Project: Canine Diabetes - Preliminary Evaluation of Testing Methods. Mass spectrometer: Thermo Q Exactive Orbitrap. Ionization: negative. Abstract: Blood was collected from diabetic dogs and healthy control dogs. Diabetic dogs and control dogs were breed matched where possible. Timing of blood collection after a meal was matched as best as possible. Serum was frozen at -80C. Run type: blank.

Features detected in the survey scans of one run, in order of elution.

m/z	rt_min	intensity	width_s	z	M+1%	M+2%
179.057	0.05	1.5e5	1	-	-	-
217.059	0.05	1.1e5	1	-	-	-
187.038	0.05	1.1e5	1	-	-	-
203.032	0.05	9.2e4	1	-	-	-
186.053	0.05	8.8e4	1	-	-	-
215.033	0.05	8.2e4	1	-	-	-
96.020	0.05	8.2e4	1	-	-	-
173.058	0.05	8.2e4	1	-	-	-
194.031	0.05	7.8e4	1	-	-	-
212.044	0.05	7.7e4	1	-	-	-
179.020	0.05	7.7e4	1	-	-	-
214.059	0.05	7.0e4	1	-	-	-
219.026	0.05	6.2e4	1	-	-	-
201.053	0.05	5.8e4	1	-	-	-
216.064	0.05	5.7e4	1	-	-	-
198.053	0.05	5.3e4	1	-	-	-
195.997	0.05	4.8e4	1	-	-	-
167.904	0.06	1.2e5	1	-	-	-
123.056	0.06	9.6e4	1	-	-	-
171.068	0.06	9.3e4	1	-	-	-
159.068	0.06	9.1e4	1	-	-	-
186.078	0.06	7.4e4	1	-	-	-
134.072	0.06	6.4e4	1	-	-	-
168.990	0.06	4.1e4	1	-	-	-
148.919	0.06	1.5e5	1	-	-	-
216.853	0.06	1.4e5	1	-	-	-
396.891	0.06	1.2e5	1	-	-	-
249.964	0.06	8.7e4	1	-	-	-
262.911	0.06	7.9e4	1	-	-	-
102.933	0.06	7.4e4	1	-	-	-
310.863	0.06	6.9e4	1	-	-	-
277.011	0.06	4.4e4	2	-	-	-
104.929	0.06	4.0e4	1	-	-	-
139.897	0.07	1.5e5	1	-	-	-
177.900	0.07	1.5e5	1	-	-	-
320.888	0.07	1.4e5	1	-	-	-
143.924	0.07	1.2e5	1	-	-	-
113.981	0.07	1.2e5	2	-	-	-
141.895	0.07	1.2e5	1	-	-	-
336.859	0.07	1.2e5	1	-	-	-
154.974	0.07	1.1e5	1	-	-	-
255.916	0.07	1.0e5	1	-	-	-
150.983	0.07	1.0e5	2	-	-	-
264.934	0.07	9.7e4	1	-	-	-
133.910	0.07	8.8e4	1	-	-	-
137.024	0.07	8.7e4	1	-	-	-
472.834	0.07	7.9e4	1	-	-	-
145.942	0.07	7.8e4	1	-	-	-
332.922	0.07	7.5e4	1	-	-	-
207.931	0.07	7.5e4	1	-	-	-
213.055	0.07	6.9e4	1	-	-	-
257.919	0.07	5.9e4	1	-	-	-
300.903	0.07	5.9e4	1	-	-	-
167.871	0.07	5.6e4	2	-	-	-
388.876	0.07	5.5e4	1	-	-	-
323.903	0.07	5.4e4	1	-	-	-
130.931	0.07	4.5e4	1	-	-	-
206.973	0.07	4.3e4	1	-	-	-
256.921	0.07	3.9e4	1	-	-	-
145.919	0.07	3.9e4	1	-	-	-
377.005	0.07	3.8e4	2	-	-	-
169.868	0.07	3.4e4	1	-	-	-
164.047	0.07	1.4e5	1	-	-	-
121.041	0.07	1.4e5	1	-	-	-
116.035	0.07	1.2e5	1	-	-	-
140.986	0.07	1.2e5	3	-	-	-
97.040	0.07	1.1e5	1	-	-	-
82.029	0.07	8.6e4	1	-	-	-
186.932	0.07	7.8e4	1	-	-	-
91.030	0.07	6.9e4	2	-	-	-
232.915	0.07	6.2e4	7	-	-	-
178.949	0.07	6.1e4	29	-	-	-
185.933	0.07	6.0e4	1	-	-	-
128.035	0.07	5.9e4	19	-	-	-
140.939	0.07	5.9e4	2	-	-	-
299.919	0.07	4.7e4	2	-	-	-
75.008	0.07	1.3e5	3	-	-	-
155.991	0.07	1.1e5	1	-	-	-
157.025	0.07	8.9e4	2	-	-	-
102.020	0.07	8.2e4	21	-	-	-
86.024	0.07	7.9e4	3	-	-	-
139.015	0.07	7.3e4	1	-	-	-
96.009	0.07	6.5e4	1	-	-	-
199.981	0.08	1.0e5	2	-	-	-
229.916	0.08	8.8e4	6	-	-	-
171.911	0.08	8.2e4	2	-	-	-
254.884	0.08	5.7e4	5	-	-	-
256.900	0.08	5.7e4	6	-	-	-
180.881	0.08	5.5e4	12	-	-	-
424.920	0.08	5.2e4	28	-	-	-
217.962	0.08	3.0e4	3	-	-	-
234.903	0.08	2.7e4	3	-	-	-
185.913	0.08	1.2e5	3	-	-	-
227.900	0.08	5.2e4	6	-	-	-
216.939	0.08	4.4e4	4	-	-	-
72.009	0.08	3.4e4	4	-	-	-
91.999	0.08	3.0e4	3	-	-	-
366.861	0.08	2.4e4	1	-	-	-
261.952	0.09	3.0e4	4	-	-	-
305.941	0.09	2.9e4	3	-	-	-
210.997	0.09	2.5e4	3	-	-	-
290.861	0.09	2.5e4	5	-	-	-
158.847	0.10	4.1e4	10	-	-	-
101.024	0.10	6.8e4	23	-	-	-
115.999	0.10	6.6e4	30	-	-	-
100.988	0.10	5.5e4	2	-	-	-
149.009	0.10	5.2e4	22	-	-	-
154.928	0.10	3.2e4	8	-	-	-
105.019	0.11	3.8e4	10	-	-	-
115.040	0.11	3.3e4	17	-	-	-
208.917	0.11	7.5e4	28	-	-	-
154.898	0.11	4.9e4	7	-	-	-
132.946	0.11	2.6e4	9	-	-	-
136.932	0.12	5.7e4	28	-	-	-
186.002	0.12	4.2e4	16	-	-	-
148.944	0.12	7.1e4	28	-	-	-
156.895	0.12	4.2e4	9	-	-	-
88.966	0.13	1.2e5	1	-	-	-
89.075	0.13	1.1e5	2	-	-	-
199.805	0.13	7.9e4	9	-	-	-
100.988	0.13	6.4e4	2	-	-	-
207.837	0.13	5.3e4	3	-	-	-
115.991	0.13	4.9e4	7	-	-	-
205.840	0.13	4.1e4	12	-	-	-
252.907	0.13	3.9e4	13	-	-	-
124.004	0.13	3.6e4	10	-	-	-
195.811	0.13	1.4e5	9	-	-	-
88.899	0.13	9.4e4	3	-	-	-
211.981	0.13	5.2e4	18	-	-	-
174.004	0.13	3.1e4	6	-	-	-
201.015	0.14	3.5e4	19	-	-	-
89.076	0.14	6.3e4	2	-	-	-
88.901	0.14	6.3e4	1	-	-	-
231.955	0.14	5.2e4	26	-	-	-
229.992	0.14	2.7e4	8	-	-	-
93.028	0.15	2.9e4	8	-	-	-
97.004	0.16	5.7e4	20	-	-	-
127.999	0.16	4.8e4	25	-	-	-
138.031	0.16	1.5e5	13	-	-	-
184.970	0.16	3.7e4	29	-	-	-
132.970	0.17	4.2e4	13	-	-	-
182.988	0.17	3.0e4	8	-	-	-
101.007	0.17	4.4e4	30	-	-	-
78.959	0.17	2.4e4	8	-	-	-
89.075	0.18	3.9e4	1	-	-	-
74.024	0.18	2.6e4	15	-	-	-
100.988	0.19	7.9e4	4	-	-	-
137.981	0.19	4.3e4	13	-	-	-
257.819	0.21	7.6e4	22	-	-	-
189.999	0.22	5.0e4	28	-	-	-
89.076	0.22	6.2e4	2	-	-	-
101.975	0.22	4.4e4	21	-	-	-
155.944	0.22	3.8e4	16	-	-	-
88.901	0.22	3.5e4	2	-	-	-
259.816	0.23	2.8e4	11	-	-	-
230.908	0.23	2.5e4	8	-	-	-
100.988	0.24	8.4e4	2	-	-	-
153.947	0.24	5.5e4	12	-	-	-
99.008	0.24	3.9e4	32	-	-	-
244.929	0.24	2.4e4	6	-	-	-
255.822	0.26	7.4e4	24	-	-	-
88.901	0.27	7.2e4	3	-	-	-
89.075	0.28	1.1e5	3	-	-	-
450.841	0.28	2.3e4	6	-	-	-
88.899	0.29	9.1e4	2	-	-	-
308.930	0.29	2.7e4	7	-	-	-
120.002	0.30	2.3e4	2	-	-	-
263.939	0.30	3.0e4	23	-	-	-
266.945	0.30	2.3e4	5	-	-	-
226.928	0.31	3.2e4	23	-	-	-
118.966	0.32	3.2e4	15	-	-	-
100.988	0.32	9.9e4	6	-	-	-
440.886	0.33	2.6e4	5	-	-	-
94.925	0.33	2.5e4	2	-	-	-
92.974	0.35	5.8e4	140	-	-	-
180.999	0.35	2.6e4	15	-	-	-
116.928	0.36	2.3e4	3	-	-	-
92.025	0.37	1.3e5	1	-	-	-
88.901	0.37	5.2e4	1	-	-	-
89.075	0.37	1.0e5	2	-	-	-
88.899	0.38	9.6e4	2	-	-	-
155.991	0.38	2.7e4	1	-	-	-
92.025	0.39	1.2e5	6	-	-	-
328.908	0.40	3.9e4	19	-	-	-
202.969	0.41	5.3e4	27	-	-	-
208.947	0.41	4.9e4	28	-	-	-
186.917	0.41	2.7e4	12	-	-	-
230.976	0.42	2.5e4	8	-	-	-
196.921	0.42	7.9e4	32	-	-	-
286.933	0.42	3.9e4	28	-	-	-
186.965	0.44	1.6e5	33	-	-	-
530.880	0.44	3.3e4	13	-	-	-
219.949	0.44	2.9e4	16	-	-	-
89.075	0.44	1.0e5	2	-	-	-
144.977	0.44	2.3e4	3	-	-	-
88.901	0.45	6.2e4	5	-	-	-
120.002	0.45	2.3e4	10	-	-	-
302.898	0.46	3.8e4	11	-	-	-
246.970	0.46	3.7e4	26	-	-	-
330.923	0.46	3.6e4	8	-	-	-
352.931	0.46	3.3e4	22	-	-	-
308.931	0.46	3.2e4	1	-	-	-
118.987	0.46	4.9e4	32	-	-	-
78.959	0.46	2.6e4	8	-	-	-
176.936	0.46	7.1e4	33	-	-	-
92.007	0.47	1.4e5	26	-	-	-
88.899	0.49	7.2e4	1	-	-	-
92.025	0.51	9.0e4	22	-	-	-
94.972	0.51	2.6e4	5	-	-	-
133.014	0.52	1.4e5	31	-	-	-
160.025	0.52	2.3e4	1	-	-	-
178.958	0.52	8.3e4	26	-	-	-
111.973	0.52	3.8e4	29	-	-	-
340.937	0.52	2.5e4	3	-	-	-
313.946	0.52	2.4e4	2	-	-	-
100.988	0.53	1.1e5	11	-	-	-
278.980	0.54	5.3e4	6	-	-	-
212.967	0.54	3.2e4	2	-	-	-
144.978	0.54	3.1e4	5	-	-	-
92.007	0.54	1.6e5	4	-	-	-
132.995	0.54	7.9e4	13	-	-	-
213.853	0.54	2.9e4	2	-	-	-
376.889	0.55	9.1e4	3	-	-	-
272.945	0.55	4.3e4	2	-	-	-
196.985	0.55	4.2e4	2	-	-	-
229.962	0.55	3.3e4	4	-	-	-
162.893	0.55	2.9e4	2	-	-	-
114.984	0.55	2.9e4	2	-	-	-
232.974	0.55	1.6e5	24	-	-	-
164.963	0.55	1.5e5	2	-	-	-
201.802	0.55	1.1e5	2	-	-	-
226.944	0.55	1.1e5	2	-	-	-
218.970	0.55	1.0e5	2	-	-	-
496.886	0.55	9.8e4	2	-	-	-
130.956	0.55	8.8e4	2	-	-	-
236.941	0.55	8.4e4	2	-	-	-
246.965	0.55	6.4e4	2	-	-	-
213.957	0.55	5.9e4	3	-	-	-
426.896	0.55	5.8e4	3	-	-	-
106.993	0.55	5.6e4	2	-	-	-
212.939	0.55	5.0e4	2	-	-	-
248.947	0.55	4.7e4	2	-	-	-
210.950	0.55	4.6e4	3	-	-	-
184.944	0.55	4.3e4	2	-	-	-
332.923	0.55	4.0e4	2	-	-	-
306.943	0.55	4.0e4	1	-	-	-
342.913	0.55	3.8e4	3	-	-	-
258.930	0.55	3.8e4	2	-	-	-
76.982	0.55	3.4e4	2	-	-	-
348.871	0.55	2.9e4	2	-	-	-
221.988	0.55	2.8e4	1	-	-	-
142.951	0.55	2.8e4	2	-	-	-
278.925	0.55	2.4e4	1	-	-	-
308.925	0.55	1.4e5	2	-	-	-
266.952	0.55	1.4e5	2	-	-	-
190.941	0.55	1.4e5	2	-	-	-
166.933	0.55	1.4e5	2	-	-	-
280.941	0.55	1.2e5	3	-	-	-
264.936	0.55	1.1e5	2	-	-	-
134.988	0.55	1.1e5	2	-	-	-
209.834	0.55	9.4e4	3	-	-	-
252.996	0.55	9.1e4	2	-	-	-
140.954	0.55	9.0e4	2	-	-	-
294.947	0.55	7.7e4	2	-	-	-
194.928	0.55	7.5e4	2	-	-	-
420.879	0.55	7.2e4	3	-	-	-
161.850	0.55	6.0e4	2	-	-	-
122.988	0.55	5.0e4	2	-	-	-
210.923	0.55	4.8e4	3	-	-	-
334.940	0.55	4.8e4	2	-	-	-
278.901	0.55	4.4e4	2	-	-	-
296.948	0.55	3.6e4	3	-	-	-
177.845	0.55	3.6e4	3	-	-	-
182.954	0.55	3.5e4	3	-	-	-
312.895	0.55	3.3e4	6	-	-	-
224.980	0.55	3.3e4	2	-	-	-
232.952	0.55	3.2e4	2	-	-	-
362.935	0.55	3.1e4	2	-	-	-
452.895	0.55	3.0e4	1	-	-	-
166.833	0.55	2.8e4	3	-	-	-
289.860	0.55	2.8e4	3	-	-	-
406.890	0.55	2.7e4	2	-	-	-
250.908	0.55	2.6e4	2	-	-	-
190.976	0.55	2.6e4	1	-	-	-
254.939	0.56	1.5e5	3	-	-	-
210.962	0.56	1.3e5	2	-	-	-
222.985	0.56	1.0e5	2	-	-	-
194.990	0.56	9.8e4	3	-	-	-
170.946	0.56	9.3e4	2	-	-	-
332.899	0.56	9.3e4	3	-	-	-
225.001	0.56	6.0e4	2	-	-	-
192.957	0.56	5.9e4	2	-	-	-
292.931	0.56	5.4e4	2	-	-	-
168.931	0.56	5.1e4	2	-	-	-
216.954	0.56	5.0e4	2	-	-	-
158.847	0.56	4.9e4	4	-	-	-
290.915	0.56	4.9e4	2	-	-	-
163.847	0.56	4.8e4	2	-	-	-
518.866	0.56	4.5e4	2	-	-	-
231.978	0.56	4.0e4	12	-	-	-
436.851	0.56	2.8e4	2	-	-	-
244.949	0.56	2.8e4	2	-	-	-
246.926	0.56	2.5e4	2	-	-	-
125.873	0.56	1.4e5	3	-	-	-
127.870	0.56	6.7e4	3	-	-	-
193.816	0.56	6.4e4	2	-	-	-
338.916	0.56	5.0e4	3	-	-	-
179.842	0.56	4.0e4	3	-	-	-
187.978	0.56	2.6e4	2	-	-	-
217.989	0.56	2.3e4	2	-	-	-
392.861	0.56	2.3e4	2	-	-	-
215.868	0.56	4.5e4	3	-	-	-
204.979	0.57	1.1e5	25	-	-	-
252.946	0.57	5.1e4	3	-	-	-
126.881	0.57	2.7e4	3	-	-	-
203.983	0.57	3.6e4	12	-	-	-
186.917	0.57	2.7e4	3	-	-	-
212.957	0.57	2.6e4	2	-	-	-
176.826	0.58	8.0e4	2	-	-	-
89.076	0.58	5.4e4	3	-	-	-
310.918	0.58	2.8e4	4	-	-	-
235.926	0.58	2.3e4	3	-	-	-
160.918	0.58	8.2e4	31	-	-	-
242.894	0.58	6.4e4	3	-	-	-
266.945	0.58	5.2e4	3	-	-	-
350.891	0.58	4.4e4	3	-	-	-
124.984	0.58	4.3e4	4	-	-	-
346.888	0.58	4.1e4	3	-	-	-
524.863	0.58	4.0e4	3	-	-	-
390.878	0.58	2.8e4	1	-	-	-
316.855	0.58	2.8e4	2	-	-	-
191.931	0.58	2.8e4	3	-	-	-
230.956	0.59	1.5e5	3	-	-	-
304.914	0.59	1.4e5	3	-	-	-
240.897	0.59	1.1e5	2	-	-	-
196.907	0.59	7.7e4	2	-	-	-
146.923	0.59	7.1e4	3	-	-	-
154.933	0.59	6.1e4	2	-	-	-
136.932	0.59	5.3e4	4	-	-	-
288.937	0.59	5.0e4	2	-	-	-
272.899	0.59	4.9e4	3	-	-	-
148.949	0.59	4.5e4	2	-	-	-
144.944	0.59	4.3e4	3	-	-	-
226.927	0.59	4.2e4	3	-	-	-
198.904	0.59	3.8e4	2	-	-	-
180.862	0.59	3.6e4	1	-	-	-
450.841	0.59	3.6e4	3	-	-	-
154.914	0.59	3.3e4	1	-	-	-
186.878	0.59	3.3e4	3	-	-	-
207.931	0.59	3.0e4	3	-	-	-
372.901	0.59	2.7e4	2	-	-	-
294.885	0.59	2.6e4	1	-	-	-
210.914	0.59	2.6e4	6	-	-	-
148.919	0.59	2.5e4	3	-	-	-
404.868	0.59	2.4e4	1	-	-	-
228.941	0.59	7.8e4	3	-	-	-
320.886	0.59	7.7e4	3	-	-	-
302.899	0.59	6.1e4	3	-	-	-
178.949	0.59	6.0e4	3	-	-	-
198.923	0.59	5.4e4	2	-	-	-
156.930	0.59	5.0e4	2	-	-	-
130.984	0.59	4.6e4	3	-	-	-
318.871	0.59	4.3e4	3	-	-	-
252.906	0.59	3.8e4	3	-	-	-
260.898	0.59	3.8e4	3	-	-	-
182.896	0.59	3.5e4	4	-	-	-
330.893	0.59	3.4e4	3	-	-	-
181.977	0.59	3.0e4	3	-	-	-
246.958	0.59	2.6e4	2	-	-	-
88.899	0.59	8.4e4	3	-	-	-
93.008	0.59	7.5e4	34	-	-	-
231.895	0.59	4.5e4	4	-	-	-
244.892	0.59	4.5e4	2	-	-	-
352.931	0.59	4.4e4	4	-	-	-
226.966	0.59	4.4e4	3	-	-	-
138.860	0.59	4.2e4	3	-	-	-
192.928	0.59	4.0e4	3	-	-	-
180.881	0.59	3.5e4	4	-	-	-
434.869	0.59	3.4e4	3	-	-	-
225.796	0.59	3.2e4	2	-	-	-
282.937	0.59	2.9e4	2	-	-	-
110.943	0.59	2.7e4	2	-	-	-
145.942	0.59	2.4e4	1	-	-	-
200.920	0.60	2.7e4	2	-	-	-
89.075	0.60	1.1e5	2	-	-	-
100.988	0.60	9.8e4	3	-	-	-
221.800	0.60	4.0e4	2	-	-	-
108.935	0.60	2.7e4	2	-	-	-
90.980	0.60	2.4e4	17	-	-	-
88.901	0.61	6.9e4	2	-	-	-
223.798	0.61	5.4e4	3	-	-	-
154.898	0.61	2.4e4	3	-	-	-
255.822	0.61	4.7e4	3	-	-	-
257.819	0.61	4.4e4	3	-	-	-
162.988	0.61	2.6e4	2	-	-	-
344.880	0.62	9.2e4	4	-	-	-
284.917	0.62	8.9e4	5	-	-	-
208.947	0.62	6.5e4	2	-	-	-
286.934	0.62	6.3e4	7	-	-	-
254.884	0.62	4.9e4	5	-	-	-
